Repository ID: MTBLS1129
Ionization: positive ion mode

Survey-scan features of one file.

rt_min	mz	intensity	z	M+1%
2.33	614.927	5.8e3	-	-
2.33	615.521	4.6e3	-	-
2.33	537.786	4.5e3	2	75
2.33	457.727	3.9e3	-	-
2.33	457.475	3.7e3	2	72
2.33	159.092	1.9e4	-	-
2.33	117.056	1.7e4	-	-
2.33	132.081	1.5e4	1	14
2.33	115.053	1.5e4	-	-
2.33	188.318	1.0e4	-	-
2.33	227.078	1.0e4	-	-
2.33	142.065	9.2e3	-	-
2.33	229.152	8.9e3	-	-
2.33	145.083	6.6e3	-	-
2.33	306.039	6.5e3	-	-
2.33	243.044	5.6e3	-	-
2.33	435.237	4.1e3	2	43
2.33	160.074	4.0e3	-	-
2.33	302.194	3.6e3	-	-
2.34	130.064	1.0e4	-	-
2.34	622.329	9.5e3	-	-
2.34	622.076	8.7e3	2	90
2.34	498.066	8.0e3	-	-
2.34	498.263	4.8e3	-	-
2.34	373.003	4.8e3	-	-
2.34	497.863	4.7e3	-	-
2.34	631.818	3.7e3	-	-
2.34	341.014	3.5e3	-	-
2.34	366.876	3.5e3	3	85
2.35	416.246	1.0e4	2	47
2.35	480.241	4.4e3	2	33
2.35	590.316	2.0e4	-	-
2.35	718.092	1.1e4	-	-
2.35	472.254	7.4e3	-	-
2.35	654.343	7.2e3	-	-
2.35	590.813	6.6e3	-	-
2.35	472.653	6.1e3	-	-
2.35	529.274	5.5e3	-	-
2.35	654.090	5.3e3	2	81
2.35	594.807	4.8e3	2	54
